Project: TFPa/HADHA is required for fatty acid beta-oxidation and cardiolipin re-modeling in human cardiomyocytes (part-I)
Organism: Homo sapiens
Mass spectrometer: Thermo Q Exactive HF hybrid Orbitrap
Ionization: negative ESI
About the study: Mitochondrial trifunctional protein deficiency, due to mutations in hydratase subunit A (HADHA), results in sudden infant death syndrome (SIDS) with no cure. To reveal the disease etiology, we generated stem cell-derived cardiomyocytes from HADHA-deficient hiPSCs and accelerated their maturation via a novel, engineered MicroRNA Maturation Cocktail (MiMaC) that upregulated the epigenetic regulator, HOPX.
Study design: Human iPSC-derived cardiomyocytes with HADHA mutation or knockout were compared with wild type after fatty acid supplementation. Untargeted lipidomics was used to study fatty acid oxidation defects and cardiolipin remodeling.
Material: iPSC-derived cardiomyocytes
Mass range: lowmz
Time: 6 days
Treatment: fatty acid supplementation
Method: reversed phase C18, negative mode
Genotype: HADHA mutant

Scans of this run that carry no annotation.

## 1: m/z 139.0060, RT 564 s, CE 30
main peaks (20-100%)	96.959,139.006
other peaks (0-20%)	89.430,118.406,85.459

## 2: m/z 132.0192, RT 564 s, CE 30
main peaks (20-100%)	77.013,91.029,120.060,113.113

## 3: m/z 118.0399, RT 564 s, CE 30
main peaks (20-100%)	118.040,100.925,91.028
other peaks (0-20%)	101.017

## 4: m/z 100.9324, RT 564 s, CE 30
main peaks (20-100%)	100.932
other peaks (0-20%)	90.990

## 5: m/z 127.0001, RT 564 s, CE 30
main peaks (20-100%)	91.450,93.696

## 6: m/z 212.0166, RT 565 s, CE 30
main peaks (20-100%)	148.112,146.097,92.049,141.000,156.012
other peaks (0-20%)	136.043,134.027

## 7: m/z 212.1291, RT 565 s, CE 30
main peaks (20-100%)	148.112,146.097,141.000,92.049,136.043
other peaks (0-20%)	156.012,134.027

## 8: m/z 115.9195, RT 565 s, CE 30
main peaks (20-100%)	115.919,89.013,99.925

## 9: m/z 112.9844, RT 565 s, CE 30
main peaks (20-100%)	81.917,108.964,90.965,72.880,95.861,98.129,76.030,97.992,73.009,83.054

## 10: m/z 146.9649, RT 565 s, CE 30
main peaks (20-100%)	129.061,90.429

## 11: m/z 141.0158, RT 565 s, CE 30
main peaks (20-100%)	126.988,109.097

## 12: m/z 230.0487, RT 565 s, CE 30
main peaks (20-100%)	184.043,217.993,218.014,73.003,173.802,105.974,110.866

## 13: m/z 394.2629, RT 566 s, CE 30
main peaks (20-100%)	220.736,207.171

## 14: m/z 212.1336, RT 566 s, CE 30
main peaks (20-100%)	148.112,146.096,92.049,141.000,136.043
other peaks (0-20%)	156.011,134.027

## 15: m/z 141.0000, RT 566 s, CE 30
main peaks (20-100%)	98.107,104.121,85.084

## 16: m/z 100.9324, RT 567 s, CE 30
main peaks (20-100%)	100.932,99.925
other peaks (0-20%)	100.953

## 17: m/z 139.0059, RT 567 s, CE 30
main peaks (20-100%)	96.959,139.006
other peaks (0-20%)	136.848

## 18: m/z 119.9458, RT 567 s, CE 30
main peaks (20-100%)	76.965,70.675

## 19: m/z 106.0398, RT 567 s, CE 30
main peaks (20-100%)	106.040
other peaks (0-20%)	77.384,70.651

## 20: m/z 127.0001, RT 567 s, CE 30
main peaks (20-100%)	100.567,105.743

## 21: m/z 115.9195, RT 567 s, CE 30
main peaks (20-100%)	115.919,99.925,89.013

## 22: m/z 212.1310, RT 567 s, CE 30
main peaks (20-100%)	148.112,146.097,141.000,92.049,136.043
other peaks (0-20%)	156.011

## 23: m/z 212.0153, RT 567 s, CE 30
main peaks (20-100%)	148.112,146.096,141.000,92.049,136.042
other peaks (0-20%)	156.011,212.012,134.027

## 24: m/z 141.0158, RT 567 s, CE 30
main peaks (20-100%)	90.538,97.047

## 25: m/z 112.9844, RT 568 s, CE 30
main peaks (20-100%)	103.512

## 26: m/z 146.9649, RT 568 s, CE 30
main peaks (20-100%)	87.284,103.584,71.166,126.039

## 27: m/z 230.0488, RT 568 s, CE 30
main peaks (20-100%)	217.585,184.042,74.501,102.084,72.744,70.396,74.129

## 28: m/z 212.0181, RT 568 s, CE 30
main peaks (20-100%)	148.112,146.096,141.000,92.049,136.043
other peaks (0-20%)	156.011,134.027

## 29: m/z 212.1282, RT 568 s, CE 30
main peaks (20-100%)	148.112,146.096,92.049,141.000,156.011,136.043

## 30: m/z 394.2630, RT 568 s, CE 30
main peaks (20-100%)	288.182,94.997,115.987,322.121

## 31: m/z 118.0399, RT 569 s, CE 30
main peaks (20-100%)	118.040,91.029,100.925

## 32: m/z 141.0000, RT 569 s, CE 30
main peaks (20-100%)	77.964,85.850,118.880

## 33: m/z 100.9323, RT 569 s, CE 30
main peaks (20-100%)	100.932,99.925

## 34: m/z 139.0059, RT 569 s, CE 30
main peaks (20-100%)	96.959,139.006
other peaks (0-20%)	77.759,70.795

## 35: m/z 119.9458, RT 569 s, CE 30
main peaks (20-100%)	76.043,107.569,102.475,84.565

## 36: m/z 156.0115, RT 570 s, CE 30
main peaks (20-100%)	156.012,92.049
other peaks (0-20%)	129.045,88.003,79.980

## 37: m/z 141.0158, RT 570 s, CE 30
main peaks (20-100%)	122.386,102.414,71.106,100.323

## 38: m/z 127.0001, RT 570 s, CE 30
main peaks (20-100%)	123.364,102.717,115.715

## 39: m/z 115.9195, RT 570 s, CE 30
main peaks (20-100%)	115.919,89.013,99.925

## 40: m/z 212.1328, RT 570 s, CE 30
main peaks (20-100%)	148.112,146.097,141.001,92.049,156.012,136.043
other peaks (0-20%)	134.027

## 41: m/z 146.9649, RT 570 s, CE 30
main peaks (20-100%)	132.769,101.510,76.090,85.752,83.924

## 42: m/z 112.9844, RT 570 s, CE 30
main peaks (20-100%)	79.277,92.120

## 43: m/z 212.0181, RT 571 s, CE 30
main peaks (20-100%)	148.112,146.097,92.049,141.001,136.043
other peaks (0-20%)	156.012

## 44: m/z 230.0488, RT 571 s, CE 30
main peaks (20-100%)	184.043,220.224,150.965,90.945,203.973,99.135,75.979

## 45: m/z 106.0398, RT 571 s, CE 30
main peaks (20-100%)	106.040
other peaks (0-20%)	75.913

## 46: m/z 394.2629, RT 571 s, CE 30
main peaks (20-100%)	217.593,217.569,304.248,139.873

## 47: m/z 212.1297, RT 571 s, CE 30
main peaks (20-100%)	148.112,146.097,141.000,92.049,156.012,136.043
other peaks (0-20%)	134.027

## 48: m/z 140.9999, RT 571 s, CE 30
main peaks (20-100%)	107.847,81.893,73.203,73.892,81.409

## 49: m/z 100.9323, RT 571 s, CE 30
main peaks (20-100%)	100.932,99.925

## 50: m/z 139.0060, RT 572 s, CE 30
main peaks (20-100%)	96.959,139.006
other peaks (0-20%)	130.632

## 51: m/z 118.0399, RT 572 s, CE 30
main peaks (20-100%)	118.040,91.029,100.925
other peaks (0-20%)	115.056,76.093

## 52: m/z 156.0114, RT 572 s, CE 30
main peaks (20-100%)	156.011,92.049
other peaks (0-20%)	78.972,129.044,88.003

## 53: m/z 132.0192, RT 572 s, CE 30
main peaks (20-100%)	77.013,91.029,132.019,76.935,109.851

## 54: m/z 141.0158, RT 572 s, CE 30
main peaks (20-100%)	71.256,90.829,81.997,108.890

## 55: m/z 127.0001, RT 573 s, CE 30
main peaks (20-100%)	112.864

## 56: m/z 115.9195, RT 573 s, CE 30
main peaks (20-100%)	115.919,99.924
other peaks (0-20%)	89.013

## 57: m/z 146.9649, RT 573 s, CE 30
main peaks (20-100%)	114.079,74.398,107.593

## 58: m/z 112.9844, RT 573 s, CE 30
main peaks (20-100%)	83.789

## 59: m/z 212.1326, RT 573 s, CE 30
main peaks (20-100%)	148.112,146.097,92.049,141.000,136.043
other peaks (0-20%)	156.012,134.027

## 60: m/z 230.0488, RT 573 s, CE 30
main peaks (20-100%)	217.574,101.904,132.850,203.974

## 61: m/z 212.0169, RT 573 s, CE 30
main peaks (20-100%)	148.112,146.096,141.000,92.049,136.043,156.011

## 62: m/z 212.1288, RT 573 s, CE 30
main peaks (20-100%)	148.112,146.097,92.049,141.001
other peaks (0-20%)	156.011,136.043,134.027

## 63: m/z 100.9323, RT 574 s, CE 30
main peaks (20-100%)	100.932,99.925
other peaks (0-20%)	100.912
